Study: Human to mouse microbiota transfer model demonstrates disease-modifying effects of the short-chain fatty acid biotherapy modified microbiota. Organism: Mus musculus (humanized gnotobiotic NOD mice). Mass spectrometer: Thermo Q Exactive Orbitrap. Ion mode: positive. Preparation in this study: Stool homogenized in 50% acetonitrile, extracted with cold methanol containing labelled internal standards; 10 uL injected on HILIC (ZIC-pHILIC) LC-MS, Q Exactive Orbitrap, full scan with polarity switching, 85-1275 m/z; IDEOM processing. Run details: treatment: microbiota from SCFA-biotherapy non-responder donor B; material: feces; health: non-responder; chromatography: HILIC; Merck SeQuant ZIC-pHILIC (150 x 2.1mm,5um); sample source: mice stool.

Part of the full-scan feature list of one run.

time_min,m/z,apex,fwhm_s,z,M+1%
10.44,221.093,2.4e6,16,-,-
10.44,340.125,2.2e6,16,-,-
10.44,391.186,1.4e6,21,-,-
10.44,475.194,1.4e6,20,-,-
10.44,155.046,1.0e6,11,-,-
10.44,172.061,1.0e6,21,-,-
10.44,266.175,9.9e5,11,-,-
10.45,294.097,1.8e6,42,-,-
10.45,317.171,1.2e6,25,-,-
10.45,435.279,1.1e6,15,-,-
10.47,281.142,4.5e6,22,-,-
10.47,486.304,2.3e6,18,-,-
10.47,387.108,1.6e6,17,-,-
10.47,132.084,1.6e6,14,-,-
10.47,321.145,1.4e6,55,-,-
10.47,336.129,1.3e6,20,-,-
10.48,285.108,4.4e6,20,-,-
10.48,132.112,3.2e6,10,-,-
10.48,260.161,2.7e6,15,-,-
10.48,282.134,1.3e6,56,-,-
10.48,180.066,1.1e6,17,-,-
10.48,282.120,1.0e6,51,-,-
10.50,467.251,4.9e6,15,1,28
10.50,434.275,3.0e6,27,-,-
10.50,337.187,2.8e6,15,-,-
10.50,374.217,1.8e6,19,-,-
10.50,234.134,1.3e6,29,-,-
10.50,280.118,1.2e6,35,-,-
10.50,189.124,1.2e6,15,-,-
10.50,324.145,1.2e6,42,-,-
10.50,207.095,1.1e6,10,-,-
10.50,321.107,1.1e6,35,-,-
10.51,132.092,3.0e6,13,-,-
10.51,92.110,1.7e6,16,-,-
10.51,366.140,1.5e6,36,-,-
10.51,356.146,1.1e6,7,-,-
10.53,398.204,4.6e6,15,1,25
10.53,162.113,4.4e6,23,-,-
10.53,251.103,4.0e6,32,-,-
10.53,341.169,3.7e6,12,-,-
10.53,114.055,3.4e6,36,-,-
10.53,223.108,1.6e6,30,-,-
10.53,188.081,1.5e6,18,-,-
10.53,133.100,1.4e6,23,-,-
10.53,141.074,1.4e6,22,-,-
10.53,152.071,1.4e6,24,-,-
10.53,401.167,1.3e6,34,-,-
10.53,355.187,1.0e6,15,-,-
10.54,456.209,4.9e6,15,1,29
10.54,156.066,4.1e6,161,-,-
10.54,188.104,2.7e6,32,-,-
10.54,236.103,2.6e6,13,-,-
10.54,410.202,2.5e6,16,-,-
10.54,370.161,2.4e6,15,-,-
10.54,504.169,2.1e6,19,-,-
10.54,238.129,1.3e6,24,-,-
10.54,201.088,1.1e6,6,-,-
10.56,314.138,1.4e6,11,-,-
10.56,320.134,1.3e6,14,-,-
10.56,325.113,1.2e6,10,-,-
10.56,196.600,1.1e6,10,-,-
10.56,142.086,1.1e6,14,-,-
10.57,221.114,3.4e6,34,-,-
10.57,239.104,2.4e6,19,-,-
10.57,132.087,2.1e6,15,-,-
10.57,203.056,1.4e6,15,-,-
10.57,702.498,1.2e6,15,-,-
10.57,219.134,1.1e6,10,-,-
10.59,245.113,4.5e6,21,-,-
10.59,248.051,3.0e6,17,-,-
10.59,142.050,2.3e6,44,-,-
10.59,204.015,2.0e6,17,-,-
10.59,348.177,1.7e6,12,-,-
10.59,372.075,1.7e6,13,-,-
10.59,235.102,1.6e6,25,-,-
10.59,440.212,1.5e6,12,-,-
10.59,331.150,1.5e6,33,-,-
10.59,414.139,1.2e6,64,-,-
10.59,179.107,1.1e6,32,-,-
10.59,353.134,1.1e6,61,-,-
10.59,390.177,1.0e6,15,-,-
10.60,228.074,2.5e6,33,-,-
10.60,322.140,2.2e6,15,-,-
10.60,165.103,1.5e6,22,-,-
10.60,250.143,1.3e6,12,-,-
10.60,483.248,1.3e6,16,-,-
10.60,282.098,1.1e6,14,-,-
10.60,362.144,1.0e6,6,-,-
10.62,268.118,4.7e6,25,-,-
10.62,449.232,4.5e6,15,1,24
10.62,355.223,2.1e6,16,-,-
10.62,132.092,1.9e6,5,-,-
10.62,381.165,1.3e6,56,-,-
10.62,230.084,1.3e6,34,-,-
10.62,170.093,1.1e6,18,-,-
10.63,204.113,4.8e6,35,-,-
10.63,156.077,3.3e6,16,-,-
10.63,242.043,3.1e6,35,-,-
10.63,359.157,1.7e6,13,-,-
10.63,556.167,1.6e6,65,-,-
